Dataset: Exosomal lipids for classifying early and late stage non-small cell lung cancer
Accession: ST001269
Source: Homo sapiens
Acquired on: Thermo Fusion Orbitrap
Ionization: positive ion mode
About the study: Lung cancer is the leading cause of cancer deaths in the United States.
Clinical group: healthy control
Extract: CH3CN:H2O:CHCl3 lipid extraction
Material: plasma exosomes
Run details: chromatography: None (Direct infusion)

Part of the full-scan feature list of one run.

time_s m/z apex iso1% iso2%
397 277.216 3.3e4 - -
397 929.757 3.3e4 - -
397 718.837 3.0e4 - -
397 497.343 3.0e4 - -
397 831.805 2.9e4 - -
397 332.292 2.8e4 - -
402 848.539 3.3e4 - -
408 596.899 5.9e4 - -
408 744.852 4.3e4 - -
408 288.922 3.6e4 - -
408 562.816 3.1e4 - -
413 533.205 3.8e4 - -
413 708.820 3.5e4 - -
413 478.844 3.5e4 - -
413 1211.226 3.4e4 - -
413 369.199 3.4e4 - -
429 1211.213 4.4e4 - -
435 897.731 2.2e5 - -
435 920.770 3.8e4 - -
435 894.755 3.6e4 - -
440 761.588 3.3e5 - -
440 875.710 4.4e4 - -
446 650.850 4.0e4 - -
446 759.588 3.3e4 - -
446 299.185 3.3e4 - -
446 207.138 3.2e4 - -
446 889.805 3.1e4 - -
446 251.164 3.1e4 - -
451 879.741 4.4e5 - -
451 907.772 1.2e5 - -
451 1210.812 8.4e4 - -
451 388.342 4.6e4 - -
451 413.266 4.6e4 - -
451 410.472 4.5e4 - -
451 1215.747 4.3e4 96 -
451 511.328 4.2e4 - -
451 367.376 4.1e4 - -
451 265.180 4.1e4 - -
451 638.608 3.9e4 - -
451 794.723 3.6e4 - -
451 664.603 3.2e4 - -
451 796.621 3.2e4 - -
451 539.162 3.2e4 - -
456 877.805 8.1e5 - -
456 895.715 3.8e5 - -
456 923.746 1.0e5 - -
456 687.442 4.3e4 - -
456 338.238 3.9e4 - -
456 925.762 3.9e4 - -
456 891.684 3.7e4 - -
456 312.362 3.4e4 - -
462 1210.910 4.7e4 - -
462 806.508 3.3e4 - -
467 551.381 3.8e4 - -
472 664.887 4.0e4 - -
472 1210.766 3.8e4 - -
472 448.350 3.1e4 - -
478 832.241 4.9e4 - -
478 356.069 4.5e4 - -
478 836.616 4.5e4 - -
478 737.167 4.0e4 - -
478 301.205 3.9e4 - -
478 848.539 3.3e4 - -
478 692.625 3.3e4 - -
494 1210.879 7.3e4 - -
494 204.093 3.8e4 - -
494 288.922 2.8e4 - -
499 268.191 4.3e4 - -
499 686.200 3.8e4 - -
499 540.535 3.7e4 - -
505 167.070 1.4e5 - -
505 528.912 4.7e4 - -
505 378.900 4.1e4 - -
505 530.861 3.9e4 - -
505 329.243 3.7e4 - -
505 478.844 3.6e4 - -
516 218.920 3.4e4 - -
521 930.848 4.2e4 - -
521 719.854 3.8e4 - -
521 354.337 3.4e4 - -
521 327.078 3.2e4 - -
526 877.805 9.1e5 - -
526 895.715 4.9e5 - -
526 897.731 2.4e5 - -
526 900.814 4.9e4 - -
526 328.357 4.3e4 - -
526 636.556 4.2e4 - -
526 280.162 4.2e4 - -
526 223.096 4.0e4 - -
526 269.138 4.0e4 - -
526 205.159 3.7e4 - -
526 240.152 3.3e4 - -
526 460.254 3.3e4 - -
526 214.253 3.3e4 - -
532 300.202 3.9e5 - -
532 831.805 3.7e4 - -
532 356.069 3.3e4 - -
532 185.117 2.9e4 - -
537 579.518 3.9e4 - -
542 173.450 8.7e4 - -
542 259.282 3.7e4 - -
548 340.394 1.4e5 - -
548 718.837 4.6e4 - -
548 899.745 4.4e4 - -
548 925.761 4.4e4 - -
553 635.879 4.4e4 - -
553 404.914 3.5e4 - -
559 503.377 3.1e4 - -
569 836.616 3.8e4 - -
580 895.715 5.1e5 - -
580 761.588 3.9e5 - -
586 877.805 9.4e5 - -
586 897.731 3.0e5 - -
586 785.653 4.0e4 - -
596 300.202 5.7e5 - -
596 895.715 4.2e5 - -
596 497.343 4.0e4 - -
596 815.700 3.6e4 - -
602 512.504 3.4e4 - -
